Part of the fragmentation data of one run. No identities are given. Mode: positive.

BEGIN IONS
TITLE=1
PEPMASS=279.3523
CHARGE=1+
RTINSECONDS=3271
219.1174 100
149.1163 90
205.1189 39
201.1066 23
169.0549 5
261.2300 3
END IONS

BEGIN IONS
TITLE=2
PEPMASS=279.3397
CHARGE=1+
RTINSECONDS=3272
219.1052 100
149.1332 81
205.1343 40
201.1776 17
165.1170 4
243.2114 4
197.2106 3
191.2106 3
261.3047 3
END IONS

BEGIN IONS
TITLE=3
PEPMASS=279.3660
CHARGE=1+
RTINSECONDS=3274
149.1165 100
219.0956 94
205.1180 46
201.1249 22
261.1788 9
215.1547 4
217.2419 3
238.1170 3
223.0770 3
233.1799 2
167.0844 2
END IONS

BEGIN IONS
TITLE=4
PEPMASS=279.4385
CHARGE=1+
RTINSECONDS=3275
219.1202 100
149.1129 91
205.1417 54
215.2116 7
261.2111 5
200.9813 5
223.0949 4
237.2422 3
201.2036 3
179.1795 3
237.9959 3
203.8671 2
END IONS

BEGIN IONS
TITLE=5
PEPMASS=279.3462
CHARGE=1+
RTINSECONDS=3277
219.1389 100
149.1225 91
205.1284 29
201.0854 22
214.9286 5
204.0856 5
255.8983 3
167.1477 2
END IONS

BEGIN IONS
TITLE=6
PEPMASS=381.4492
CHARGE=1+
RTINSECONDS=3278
243.1796 100
261.1975 83
215.1419 70
225.1765 41
275.1936 38
197.1841 33
181.1752 31
169.1945 29
293.1312 18
187.1814 18
279.1464 18
205.1173 14
199.1800 13
233.1916 13
179.2074 11
135.1812 10
247.2363 10
201.2188 10
221.1839 9
161.0129 8
363.2533 8
163.1756 7
183.1483 7
155.1781 5
149.0925 5
173.1575 5
213.1171 5
165.1772 5
189.1555 4
345.2731 4
229.1697 4
349.3043 4
200.0857 3
257.1528 3
121.1484 3
262.1792 3
END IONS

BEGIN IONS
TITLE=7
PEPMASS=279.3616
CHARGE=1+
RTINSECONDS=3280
219.1649 100
149.1324 65
205.0278 31
201.1378 11
243.1801 6
205.1826 6
177.0856 4
261.1810 3
255.8042 3
123.1480 2
215.1465 2
END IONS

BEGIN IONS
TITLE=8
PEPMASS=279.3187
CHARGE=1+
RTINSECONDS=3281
219.1319 100
149.1492 61
205.1400 33
201.2070 9
207.1794 4
236.2732 4
204.7871 4
223.1215 3
215.2106 3
173.1794 3
217.1167 2
END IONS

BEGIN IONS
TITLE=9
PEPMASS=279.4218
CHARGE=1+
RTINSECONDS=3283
149.1111 100
219.1238 98
205.1461 33
204.8760 24
200.9812 10
113.0544 8
131.0244 6
167.1565 6
191.0875 5
187.2105 3
261.0864 2
END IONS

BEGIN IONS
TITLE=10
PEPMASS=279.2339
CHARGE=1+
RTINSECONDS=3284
219.1331 100
149.0993 67
205.1810 28
201.1064 19
242.1796 5
243.2643 5
215.1503 4
255.9919 3
261.0600 2
237.0230 2
END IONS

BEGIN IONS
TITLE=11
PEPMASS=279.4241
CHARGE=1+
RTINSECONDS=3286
149.1131 100
219.1296 81
205.1614 39
201.1553 19
191.1179 8
243.2346 6
167.0068 5
261.1837 3
209.0855 3
187.2186 3
END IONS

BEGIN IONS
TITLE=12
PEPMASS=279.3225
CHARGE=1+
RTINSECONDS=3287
149.1037 100
219.1129 76
205.1655 30
201.1493 15
261.1522 9
191.1679 9
255.8941 4
243.0233 3
189.2104 3
204.0865 2
END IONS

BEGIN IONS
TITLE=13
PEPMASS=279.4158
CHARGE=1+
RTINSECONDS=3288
149.1225 100
219.1487 97
205.1093 58
201.1311 41
261.0909 4
END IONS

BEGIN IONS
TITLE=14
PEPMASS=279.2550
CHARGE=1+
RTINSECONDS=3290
219.1115 100
149.0948 63
205.0811 32
201.0805 14
223.1794 3
END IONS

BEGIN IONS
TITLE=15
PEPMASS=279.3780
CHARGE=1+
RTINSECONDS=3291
219.1165 100
149.0936 94
205.1312 51
201.1273 13
223.0882 9
147.1795 4
255.9299 3
233.0776 3
215.2304 2
END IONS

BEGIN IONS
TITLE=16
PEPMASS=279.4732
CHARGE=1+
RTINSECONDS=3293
219.1410 100
149.1102 61
205.1052 34
201.1135 12
261.2069 4
251.0859 3
203.2430 2
215.0891 2
END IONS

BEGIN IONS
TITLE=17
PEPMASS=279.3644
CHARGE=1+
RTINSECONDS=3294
149.1257 100
219.1443 98
205.1597 45
201.0891 11
173.1480 5
223.1086 4
261.1992 4
260.8987 4
197.1169 3
END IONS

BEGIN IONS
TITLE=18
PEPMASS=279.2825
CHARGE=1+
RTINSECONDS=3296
219.1000 100
149.0851 48
201.1293 28
205.1608 17
215.2107 5
167.0546 3
261.0618 2
END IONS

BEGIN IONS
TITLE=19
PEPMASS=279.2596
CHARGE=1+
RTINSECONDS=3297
149.0979 100
219.1087 82
205.1450 53
201.0991 29
243.1892 9
167.0885 7
261.1424 5
215.2421 4
123.0857 4
191.0540 3
END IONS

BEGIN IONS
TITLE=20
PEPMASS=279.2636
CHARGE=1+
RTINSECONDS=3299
149.1006 100
219.1568 87
205.1143 38
201.0902 16
261.3012 6
243.1793 5
141.1482 3
223.1154 3
252.0230 3
167.0858 3
END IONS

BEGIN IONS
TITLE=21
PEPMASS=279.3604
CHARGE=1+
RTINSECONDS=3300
219.1279 100
149.1227 73
201.1021 33
205.1107 33
223.2732 8
217.1796 4
197.1651 4
243.2259 3
173.1684 3
END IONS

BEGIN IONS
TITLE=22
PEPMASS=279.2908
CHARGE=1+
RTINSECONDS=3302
219.0942 100
149.1131 46
205.1579 20
201.1621 20
261.2335 7
191.2419 5
220.1960 3
END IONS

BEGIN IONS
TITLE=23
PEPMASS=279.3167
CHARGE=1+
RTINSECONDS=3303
219.1494 100
149.1141 67
205.1813 22
201.1124 18
167.1150 5
261.1730 4
223.1911 3
END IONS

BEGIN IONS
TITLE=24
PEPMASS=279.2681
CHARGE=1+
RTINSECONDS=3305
219.1301 100
149.1142 68
205.1760 32
201.1581 15
261.2357 6
225.0859 3
243.2283 3
END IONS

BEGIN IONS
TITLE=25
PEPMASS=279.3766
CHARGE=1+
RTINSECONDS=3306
219.1257 100
149.1434 96
205.1444 32
201.0736 25
243.1564 6
161.1171 5
221.2107 4
207.2109 3
173.2109 3
165.1481 3
261.1873 3
195.1479 2
223.1591 2
END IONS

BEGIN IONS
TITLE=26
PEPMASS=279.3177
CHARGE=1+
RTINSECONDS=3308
219.0993 100
149.1320 88
205.1446 20
201.0907 11
220.0860 6
223.1555 4
121.1475 3
END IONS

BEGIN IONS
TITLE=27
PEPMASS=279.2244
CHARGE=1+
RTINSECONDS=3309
219.1688 100
149.1484 67
201.1424 38
205.1084 30
243.2742 4
256.0545 3
END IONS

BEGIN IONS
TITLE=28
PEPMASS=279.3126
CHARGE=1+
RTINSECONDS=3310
219.1499 100
149.1035 100
205.1327 54
201.1557 22
202.1794 6
165.0543 5
243.1797 5
261.2981 3
133.1791 3
268.8705 3
167.1996 2
191.1795 2
223.0854 2
END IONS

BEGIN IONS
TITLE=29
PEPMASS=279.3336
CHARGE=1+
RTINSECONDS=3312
219.1370 100
149.1155 93
205.0964 39
201.1310 17
261.2795 9
191.1795 6
127.1482 4
150.0858 4
215.1760 4
163.1485 4
197.1048 4
246.1483 3
223.1795 3
153.0545 3
END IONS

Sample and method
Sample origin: Chlosyne lacinia
Preparation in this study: Freeze-dried samples extracted with MeOH:H2O 7:3 with hydrocortisone internal standard; C18 column, water/acetonitrile with 0.1% formic acid gradient; Bruker amaZon SL ion trap, positive mode.
Study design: Plant-insect interaction between Tithonia diversifolia and the butterfly Chlosyne lacinia was profiled by untargeted LC-MS/MS. Extracts of plant leaves and of insect feces, larvae, pupae, butterflies and eggs were compared to follow how plant metabolites are processed.
Run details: method: positive mode, ion trap; extract: methanol:water 7:3; material: larvae
Study: C.lacinia e T. diversifolia
Tags: LC-MS, Chlosyne lacinia, Tithonia diversifolia
